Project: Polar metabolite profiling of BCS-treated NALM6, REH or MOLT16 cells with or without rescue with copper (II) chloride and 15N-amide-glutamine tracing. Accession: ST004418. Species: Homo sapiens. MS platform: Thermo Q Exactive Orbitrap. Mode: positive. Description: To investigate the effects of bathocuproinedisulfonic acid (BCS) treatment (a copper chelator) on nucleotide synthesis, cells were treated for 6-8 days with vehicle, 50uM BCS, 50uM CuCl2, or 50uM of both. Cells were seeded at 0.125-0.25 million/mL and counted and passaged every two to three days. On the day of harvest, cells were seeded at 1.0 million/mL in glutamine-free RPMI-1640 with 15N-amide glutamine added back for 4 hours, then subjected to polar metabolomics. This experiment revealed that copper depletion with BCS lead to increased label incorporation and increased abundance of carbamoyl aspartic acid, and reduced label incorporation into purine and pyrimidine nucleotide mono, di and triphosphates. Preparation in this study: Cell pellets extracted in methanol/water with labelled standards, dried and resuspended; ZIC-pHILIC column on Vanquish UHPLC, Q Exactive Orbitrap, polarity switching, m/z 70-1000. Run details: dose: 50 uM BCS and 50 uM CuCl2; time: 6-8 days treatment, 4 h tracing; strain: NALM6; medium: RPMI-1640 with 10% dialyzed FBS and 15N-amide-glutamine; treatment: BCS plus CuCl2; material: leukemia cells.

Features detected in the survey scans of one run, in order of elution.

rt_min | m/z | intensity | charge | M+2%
10.62 | 371.128 | 3.1e5 | - | -
10.62 | 248.087 | 3.0e5 | - | -
10.62 | 359.069 | 2.7e5 | - | -
10.62 | 201.051 | 2.5e5 | - | -
10.62 | 375.089 | 2.0e5 | - | -
10.62 | 329.047 | 1.1e5 | - | -
10.62 | 492.008 | 1.1e5 | - | -
10.62 | 416.000 | 9.2e4 | - | -
10.62 | 314.049 | 7.4e4 | - | -
10.62 | 164.091 | 6.8e4 | - | -
10.64 | 209.003 | 3.8e5 | - | -
10.64 | 868.133 | 1.3e5 | - | -
10.64 | 290.145 | 9.3e4 | - | -
10.64 | 431.078 | 8.1e4 | - | -
10.64 | 433.094 | 7.4e4 | - | -
10.67 | 333.104 | 2.4e5 | - | -
10.67 | 357.054 | 1.5e5 | - | -
10.67 | 283.018 | 1.1e5 | - | -
10.67 | 391.086 | 9.4e4 | - | -
10.67 | 158.165 | 6.7e4 | - | -
10.69 | 335.072 | 5.5e5 | - | -
10.69 | 184.067 | 2.6e5 | - | -
10.69 | 397.163 | 2.6e5 | - | -
10.69 | 231.030 | 6.8e4 | - | -
10.69 | 290.268 | 6.7e4 | - | -
10.72 | 340.026 | 1.2e5 | - | -
10.74 | 598.000 | 2.7e5 | 1 | -
10.74 | 223.075 | 2.7e5 | - | -
10.74 | 390.102 | 1.7e5 | - | -
10.74 | 408.112 | 1.7e5 | - | -
10.74 | 317.046 | 1.6e5 | - | -
10.74 | 214.033 | 1.5e5 | - | -
10.74 | 95.060 | 9.5e4 | - | -
10.74 | 198.040 | 7.0e4 | - | -
10.77 | 306.081 | 5.3e5 | 1 | -
10.77 | 295.076 | 4.3e5 | - | -
10.77 | 203.053 | 1.8e5 | - | -
10.77 | 467.114 | 9.2e4 | - | -
10.77 | 465.182 | 6.9e4 | - | -
10.77 | 320.079 | 6.6e4 | - | -
10.79 | 230.027 | 7.8e5 | - | -
10.79 | 315.081 | 9.5e4 | - | -
10.79 | 457.303 | 6.6e4 | - | -
10.79 | 166.079 | 6.4e4 | - | -
10.82 | 104.107 | 4.1e5 | - | -
10.82 | 101.071 | 4.0e5 | - | -
10.82 | 342.041 | 2.2e5 | - | -
10.82 | 385.026 | 1.0e5 | - | -
10.82 | 123.100 | 9.1e4 | - | -
10.82 | 448.106 | 8.6e4 | - | -
10.82 | 358.074 | 8.6e4 | - | -
10.82 | 243.026 | 8.1e4 | - | -
10.84 | 289.066 | 1.8e5 | - | -
10.84 | 346.075 | 1.4e5 | - | -
10.84 | 279.081 | 1.2e5 | - | -
10.84 | 444.378 | 1.1e5 | - | -
10.84 | 276.154 | 1.0e5 | - | -
10.84 | 302.242 | 8.2e4 | - | -
10.84 | 500.023 | 7.6e4 | - | -
10.84 | 505.962 | 7.5e4 | - | -
10.84 | 263.049 | 7.3e4 | - | -
10.84 | 483.993 | 7.0e4 | - | -
10.87 | 285.071 | 1.7e5 | - | -
10.87 | 150.998 | 1.6e5 | - | -
10.87 | 261.021 | 9.5e4 | - | -
10.87 | 142.948 | 9.3e4 | - | -
10.89 | 489.085 | 7.3e5 | 1 | -
10.89 | 299.036 | 2.3e5 | - | -
10.89 | 360.054 | 2.2e5 | - | -
10.89 | 234.077 | 1.1e5 | - | -
10.89 | 504.965 | 9.2e4 | - | -
10.89 | 467.100 | 9.1e4 | - | -
10.92 | 205.082 | 3.1e5 | - | -
10.92 | 277.054 | 3.1e5 | - | -
10.92 | 362.069 | 1.9e5 | - | -
10.92 | 161.056 | 1.1e5 | - | -
10.94 | 318.080 | 7.4e5 | 1 | -
10.94 | 273.036 | 1.3e5 | - | -
10.94 | 363.102 | 1.0e5 | - | -
10.94 | 281.037 | 8.6e4 | - | -
10.94 | 385.085 | 8.1e4 | - | -
10.94 | 288.060 | 7.5e4 | - | -
10.94 | 380.081 | 7.4e4 | - | -
10.97 | 484.129 | 3.8e5 | 1 | -
10.97 | 322.112 | 1.3e5 | - | -
10.99 | 385.037 | 1.9e5 | - | -
10.99 | 389.080 | 1.8e5 | - | -
10.99 | 318.091 | 1.5e5 | - | -
10.99 | 482.996 | 1.2e5 | - | -
10.99 | 243.061 | 1.1e5 | - | -
10.99 | 268.966 | 7.8e4 | - | -
10.99 | 272.076 | 7.5e4 | - | -
10.99 | 288.082 | 7.0e4 | - | -
11.02 | 236.076 | 5.0e5 | - | -
11.02 | 274.055 | 2.6e5 | - | -
11.02 | 338.090 | 9.1e4 | - | -
11.04 | 313.065 | 3.2e5 | - | -
11.04 | 590.041 | 2.7e5 | - | -
11.04 | 349.086 | 2.6e5 | - | -
11.04 | 282.081 | 2.6e5 | - | -
11.04 | 331.076 | 2.2e5 | - | -
11.04 | 410.120 | 1.4e5 | - | -
11.04 | 303.046 | 1.2e5 | - | -
11.04 | 436.107 | 9.4e4 | - | -
11.04 | 426.067 | 9.4e4 | - | -
11.04 | 376.097 | 8.7e4 | - | -
11.04 | 166.065 | 8.2e4 | - | -
11.07 | 629.940 | 2.9e5 | - | -
11.07 | 259.055 | 1.9e5 | - | -
11.07 | 292.065 | 1.8e5 | - | -
11.07 | 448.120 | 1.5e5 | - | -
11.07 | 370.096 | 1.4e5 | - | -
11.07 | 335.059 | 1.3e5 | - | -
11.07 | 321.063 | 8.0e4 | - | -
11.07 | 326.047 | 7.5e4 | - | -
11.09 | 275.039 | 3.2e5 | - | -
11.09 | 422.035 | 2.9e5 | - | -
11.09 | 627.946 | 2.5e5 | 1 | -
11.09 | 548.995 | 1.8e5 | - | -
11.09 | 568.058 | 1.7e5 | - | -
11.09 | 165.051 | 1.6e5 | - | -
11.09 | 424.108 | 1.4e5 | - | -
11.09 | 191.019 | 1.2e5 | - | -
11.09 | 333.092 | 1.1e5 | - | -
11.09 | 236.124 | 1.1e5 | - | -
11.09 | 395.091 | 9.5e4 | - | -
11.09 | 259.044 | 8.4e4 | - | -
11.09 | 527.024 | 8.3e4 | - | -
11.09 | 241.045 | 8.2e4 | - | -
11.09 | 328.086 | 7.1e4 | - | -
11.09 | 130.086 | 6.7e4 | - | -
11.11 | 584.088 | 6.6e5 | - | -
11.11 | 366.101 | 4.7e5 | - | -
11.11 | 303.081 | 4.3e5 | - | -
11.11 | 231.097 | 3.5e5 | - | -
11.11 | 338.071 | 3.1e5 | - | -
11.11 | 97.029 | 2.0e5 | - | -
11.11 | 213.087 | 1.5e5 | - | -
11.11 | 222.061 | 1.5e5 | - | -
11.11 | 553.945 | 1.5e5 | - | -
11.11 | 286.055 | 1.4e5 | - | -
11.11 | 200.041 | 1.3e5 | - | -
11.11 | 279.070 | 1.2e5 | - | -
11.11 | 194.085 | 1.1e5 | - | -
11.11 | 589.043 | 9.6e4 | - | -
11.11 | 379.096 | 9.2e4 | - | -
11.11 | 760.971 | 8.5e4 | - | -
11.11 | 142.123 | 7.3e4 | - | -
11.14 | 366.084 | 6.2e5 | - | -
11.14 | 591.003 | 5.4e5 | 1 | 19
11.14 | 246.984 | 5.0e5 | - | -
11.14 | 589.009 | 4.2e5 | 1 | -
11.14 | 180.051 | 2.9e5 | - | -
11.14 | 310.076 | 2.2e5 | - | -
11.14 | 139.018 | 2.0e5 | - | -
11.14 | 252.071 | 1.9e5 | - | -
11.14 | 753.964 | 1.7e5 | - | -
11.14 | 746.096 | 1.6e5 | - | -
11.14 | 755.959 | 1.5e5 | - | -
11.14 | 97.991 | 1.2e5 | - | -
11.14 | 216.018 | 1.2e5 | - | -
11.14 | 409.107 | 9.7e4 | - | -
11.14 | 454.997 | 9.5e4 | - | -
11.14 | 81.999 | 9.3e4 | - | -
11.14 | 443.066 | 8.8e4 | - | -
11.14 | 479.114 | 8.5e4 | - | -
11.14 | 82.220 | 8.4e4 | - | -
11.14 | 163.072 | 6.9e4 | - | -
11.14 | 356.081 | 6.7e4 | - | -
11.16 | 423.032 | 6.3e5 | 1 | -
11.16 | 268.065 | 1.3e5 | - | -
11.16 | 254.087 | 1.1e5 | - | -
11.16 | 376.086 | 1.0e5 | - | -
11.16 | 560.923 | 9.0e4 | - | -
11.16 | 116.034 | 8.5e4 | - | -
11.16 | 562.918 | 7.2e4 | - | -
11.19 | 348.069 | 4.1e5 | - | -
11.19 | 761.964 | 2.7e5 | 1 | -
11.19 | 759.969 | 2.3e5 | - | -
11.19 | 547.001 | 1.7e5 | - | -
11.19 | 261.060 | 1.5e5 | - | -
11.19 | 476.102 | 1.5e5 | - | -
11.19 | 287.039 | 1.3e5 | - | -
11.19 | 97.027 | 1.3e5 | - | -
11.19 | 551.954 | 1.3e5 | - | -
11.19 | 569.962 | 1.1e5 | - | -
11.19 | 422.092 | 1.0e5 | - | -
11.19 | 180.045 | 8.4e4 | - | -
11.19 | 219.057 | 7.0e4 | - | -
11.19 | 157.134 | 6.9e4 | - | -
11.19 | 290.050 | 6.5e4 | - | -
11.21 | 430.029 | 3.6e5 | - | -
11.21 | 350.062 | 3.3e5 | - | -
11.21 | 137.059 | 1.5e5 | - | -
11.21 | 348.091 | 1.4e5 | - | -
11.21 | 567.968 | 1.0e5 | - | -
11.21 | 508.034 | 8.2e4 | - | -
11.21 | 137.071 | 7.2e4 | - | -
11.21 | 427.987 | 7.1e4 | - | -
11.21 | 216.050 | 6.7e4 | - | -
